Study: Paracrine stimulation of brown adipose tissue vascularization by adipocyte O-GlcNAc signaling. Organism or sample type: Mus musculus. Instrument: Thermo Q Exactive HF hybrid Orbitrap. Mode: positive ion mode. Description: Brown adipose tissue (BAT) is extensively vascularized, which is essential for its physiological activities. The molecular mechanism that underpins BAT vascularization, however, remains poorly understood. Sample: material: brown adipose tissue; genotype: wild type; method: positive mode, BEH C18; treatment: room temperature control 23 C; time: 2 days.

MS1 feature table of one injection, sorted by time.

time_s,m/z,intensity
733,134.9966,1.6e6
734,199.1308,3.6e5
735,744.5545,4.3e5
735,391.7542,3.7e5
736,408.3085,3.8e5
737,185.1151,1.6e6
738,88.0216,3.3e5
739,101.0085,4.7e6
739,256.0403,6.3e5
739,171.0994,3.4e5
740,172.0946,3.6e6
740,134.9966,1.5e6
740,240.1571,6.2e5
740,115.0368,1.4e6
740,145.0473,6.5e5
740,302.2454,4.0e5
741,304.2610,2.4e6
741,278.2454,5.0e5
742,173.0787,1.1e6
742,99.0418,3.3e5
742,338.3417,1.7e6
742,169.1202,9.4e5
742,102.0915,4.6e5
742,553.4604,3.4e5
742,548.5049,3.2e5
743,157.0838,7.1e5
743,296.2195,5.1e5
743,183.1359,4.4e5
744,228.1208,4.4e5
745,615.4959,1.3e6
745,812.6169,4.4e5
745,610.5404,3.9e5
745,425.7856,3.0e5
748,127.0731,4.0e5
748,215.1256,3.2e5
748,360.3236,1.1e6
748,352.2458,7.8e5
749,129.0524,8.7e5
749,570.2831,3.6e5
751,641.5119,1.2e6
751,636.5565,5.4e5
754,140.9619,4.4e6
754,134.9966,3.6e6
754,119.0191,2.8e6
754,145.0348,1.2e6
755,149.0123,4.8e6
755,161.0297,7.1e5
755,110.0089,4.6e5
755,121.0166,4.1e5
755,149.9721,2.7e6
756,191.9827,7.3e5
756,179.0229,2.7e6
756,96.9720,1.2e6
756,158.9725,8.8e5
756,117.9458,5.8e5
756,250.1778,4.8e5
756,129.0035,4.8e5
756,304.6184,4.5e5
756,219.0542,4.3e5
756,87.9560,4.0e5
757,149.9721,3.8e6
757,119.0191,3.0e6
757,158.0127,2.5e6
757,193.0387,2.3e6
757,70.9806,1.9e6
757,143.9970,1.3e6
757,87.9716,1.1e6
757,167.0229,1.1e6
757,344.8754,1.1e6
757,151.0054,9.2e5
757,165.0053,9.0e5
757,88.9911,8.0e5
757,131.0018,7.1e5
757,366.2315,7.1e5
757,142.0351,6.1e5
757,209.0335,6.0e5
757,174.9916,5.9e5
757,185.0488,5.1e5
757,85.9560,4.9e5
757,279.9299,4.9e5
757,235.0855,4.8e5
757,295.1944,4.6e5
757,171.9929,4.3e5
757,124.9760,4.2e5
757,372.1051,4.1e5
757,126.9826,3.8e5
757,223.0491,3.4e5
757,323.2256,3.1e5
757,173.0662,3.1e5
757,119.9800,3.0e5
757,362.1207,3.0e5
757,164.9292,2.9e5
757,262.9162,4.2e6
757,203.0594,4.1e6
757,189.0437,4.0e6
757,248.9006,3.0e6
757,146.9967,2.8e6
757,246.9439,2.8e6
757,261.9193,2.5e6
757,172.9882,2.2e6
757,171.0331,1.8e6
757,232.9283,1.7e6
757,162.9916,1.5e6
757,247.9037,1.4e6
757,159.9565,1.1e6
757,194.1155,1.1e6
757,128.9640,9.5e5
757,228.8948,8.1e5
757,217.0749,8.1e5
757,76.0758,7.8e5
757,129.9813,7.8e5
757,221.0698,7.6e5
757,277.8916,7.6e5
757,130.9653,7.5e5
757,162.9894,7.4e5
757,92.9498,7.2e5
757,175.0281,6.6e5
757,153.0052,6.1e5
757,218.9107,5.7e5
757,186.0086,5.5e5
757,245.8655,5.3e5
757,292.6184,4.3e5
757,198.9404,4.1e5
757,138.9896,4.0e5
757,152.9473,3.9e5
757,474.8341,3.8e5
757,280.9267,3.8e5
757,207.0543,3.8e5
757,360.8478,3.8e5
757,204.0191,3.7e5
757,247.0854,3.7e5
757,88.5152,3.7e5
757,160.0058,3.5e5
757,218.0347,3.3e5
757,264.9544,3.3e5
757,143.0018,3.3e5
757,359.8511,3.0e5
758,130.9632,3.0e6
758,139.9635,2.1e6
758,157.0175,1.3e6
758,188.9186,5.6e5
758,246.8624,5.3e5
758,146.0031,4.8e5
758,98.9755,4.5e5
758,247.9292,4.2e5
758,231.0905,3.7e5
758,95.9736,3.6e5
758,346.8684,3.0e5
758,86.9529,3.3e6
758,100.9320,9.3e5
758,161.0150,4.5e5
759,160.1811,4.2e6
759,102.1279,1.3e6
759,118.9438,1.1e6
759,192.0087,9.0e5
759,232.8905,8.6e5
759,170.9781,8.3e5
759,180.9019,8.2e5
759,179.9030,7.0e5
759,320.2349,5.2e5
759,178.0106,5.1e5
759,184.9957,4.9e5
759,363.0992,4.1e5
759,171.9897,4.1e5
759,205.0160,3.9e5
759,190.0471,3.1e5
759,177.9809,4.0e6
759,100.9570,3.2e6
759,108.9594,2.3e6
759,184.9858,1.7e6
759,126.9677,1.4e6
759,181.9031,1.1e6
759,90.9487,9.9e5
759,603.5233,7.9e5
759,194.1179,6.8e5
759,146.1654,6.6e5
759,186.9812,6.6e5
759,179.9784,5.8e5
759,245.1151,5.3e5
759,187.0055,4.4e5
759,140.9959,4.0e5
759,124.9726,3.8e5
759,102.9545,3.8e5
759,137.9546,3.5e5
759,210.0894,3.3e5
759,161.0649,3.0e5
760,116.9722,4.2e6
760,154.9649,1.6e6
760,302.2603,1.6e6
760,118.9675,1.5e6
760,107.9717,7.6e5
760,115.9643,6.0e5
760,76.9533,4.9e5
760,278.8885,4.5e5
760,161.9698,2.7e6
760,587.5493,2.2e6
760,89.9611,1.9e6
760,121.9874,1.9e6
760,99.9693,1.8e6
760,131.9754,1.4e6
760,147.9522,1.1e6
760,106.9437,1.1e6
760,114.9564,9.8e5
760,123.9828,6.3e5
760,139.9881,4.7e5
760,119.9754,4.2e5
760,162.9538,4.1e5
760,118.9549,3.8e5
760,207.0163,3.6e5
761,127.9562,2.7e6
761,116.9483,2.7e6
761,122.9750,2.5e6
761,118.9640,1.7e6
761,163.9652,1.2e6
761,90.9487,1.1e6
761,117.9799,9.9e5
761,160.9903,6.1e5
761,110.9569,4.4e5
761,146.9549,3.8e5
761,102.9324,3.7e5
761,152.9694,4.5e6
761,129.9800,3.6e6
761,104.9483,2.5e6
761,173.9618,1.9e6
761,205.9879,1.9e6
761,127.9643,1.6e6
761,138.9519,1.2e6
761,101.9647,7.8e5
761,129.9597,7.1e5
761,160.9826,6.4e5
761,167.9884,5.6e5
761,176.9887,4.8e5
761,120.9431,4.1e5
761,161.0566,3.8e5
761,182.9782,3.2e5
761,109.9672,3.1e5
762,178.9851,4.9e6
762,565.5671,1.6e6
762,96.9378,9.8e5
762,91.9566,8.4e5
762,105.0386,5.0e5
762,132.9560,4.8e5
762,290.9256,3.8e5
763,132.9602,7.7e5
763,191.9723,6.5e5
763,141.9615,6.1e5
763,113.9769,5.3e5
763,276.9461,3.5e5
763,322.9516,3.0e5
764,180.9805,2.0e6
764,164.9695,3.8e5
764,104.0308,3.2e5
765,128.9641,1.2e6
765,235.9728,4.5e5
765,87.0821,3.8e5
766,244.1908,2.9e5
766,96.9627,1.1e6
766,158.9741,7.9e5
766,130.0338,5.3e5
766,177.9880,4.0e5
767,307.0838,4.6e5
767,192.9797,2.9e6
767,74.0601,2.2e6
768,219.0316,3.2e5
768,163.1119,5.4e5
769,128.0708,4.5e5
769,191.0004,3.6e5
769,132.9554,3.3e5
769,207.1593,4.6e6
769,192.9797,3.2e6
769,76.0758,1.1e6
769,213.1675,6.6e5
769,163.1331,5.8e5
769,288.8794,5.8e5
769,198.9939,5.6e5
769,240.8811,5.4e5
769,86.0602,3.7e5
769,290.8784,3.4e5
769,146.9742,3.2e5
769,144.1021,3.1e5
770,250.9923,2.1e6
770,238.8843,1.1e6
770,115.0148,9.6e5
770,97.0042,9.5e5
770,286.8827,8.7e5
770,270.9104,4.8e5
770,152.0200,4.5e5
770,339.3449,4.3e5
770,788.6166,3.6e5
770,92.9929,3.0e5
770,109.0242,4.8e6
770,95.0085,4.5e6
770,141.0140,4.3e6
770,153.0504,4.0e6
770,113.0191,2.7e6
770,160.9534,1.3e6
770,194.9801,1.1e6
770,413.7855,7.4e5
770,421.7716,7.0e5
770,139.0348,6.1e5
770,210.9776,5.3e5
770,254.8565,5.3e5
770,251.1234,4.9e5
770,196.9755,4.2e5
770,204.9696,3.7e5
770,196.9959,3.3e5
770,87.0823,3.2e5
770,309.0841,3.0e5
771,224.9932,1.6e6
771,88.9533,1.4e6
771,200.9739,1.1e6
771,167.0661,8.0e5
771,169.9605,6.0e5
771,202.9707,5.9e5
771,237.0131,5.8e5
771,194.9997,3.6e5
771,137.0191,3.4e5
771,256.8534,3.3e5
771,180.9839,3.2e5
771,272.8671,3.1e5
771,174.9758,4.2e6
771,158.9633,3.7e6
771,96.9628,3.4e6
771,143.9508,2.8e6
771,105.9631,2.5e6
771,181.9792,2.5e6
771,160.9601,2.3e6
771,98.9598,1.9e6
771,184.9790,1.9e6
771,152.9510,1.8e6
771,107.9600,1.7e6
771,183.9762,1.5e6
771,186.9759,1.1e6
771,167.9636,1.1e6
771,185.9750,1.0e6
771,168.9476,8.4e5
771,296.8738,5.9e5
771,132.9433,5.6e5
771,170.9445,4.6e5
771,294.8769,4.4e5
771,242.8800,3.9e5
771,146.9488,3.9e5
771,120.9432,3.8e5
771,190.9796,3.1e5
771,256.8948,3.1e5
771,298.8726,3.1e5
772,149.0028,4.9e6
772,121.0442,2.5e6
772,192.9927,7.4e5
772,222.9975,4.5e5
772,171.9593,3.8e5
772,151.0548,3.4e5
772,165.0705,3.4e5
773,153.0704,3.7e6
773,121.0078,2.9e6
773,135.0234,1.8e6
773,102.9704,1.3e6
773,153.0340,9.8e5
773,570.2834,7.0e5
773,304.6184,5.5e5
773,522.2836,4.8e5
773,135.9567,4.3e5
773,280.6185,4.3e5
773,292.6185,3.7e5
773,546.2839,3.2e5
773,91.0391,1.4e6
774,107.0285,2.9e6
774,100.5102,4.9e5
774,99.5124,1.4e6
775,93.0129,1.8e6
775,157.9781,3.6e5
775,224.1283,3.5e5
775,145.9901,6.0e5
775,161.9977,2.9e5
776,136.9898,1.6e6
776,281.9120,5.1e5
776,139.9531,4.6e5
776,113.9639,3.3e6
776,102.9478,2.4e6
776,103.9557,1.1e6
776,74.9529,7.9e5
776,131.9301,5.8e5
776,122.9296,5.7e5
776,150.9981,5.0e5
776,117.9916,4.7e5
776,121.9663,4.7e5
776,177.9927,4.7e5
776,148.9535,4.2e5
776,227.9749,3.2e5
776,280.9406,2.9e5
777,182.0238,4.4e6
777,117.9713,3.0e6
777,119.9506,2.8e6
777,158.9980,1.4e6
777,148.0023,1.2e6
777,128.9873,8.4e5
777,102.9682,5.9e5
777,171.9586,3.1e5
777,135.9820,1.2e6
777,105.9713,1.1e6
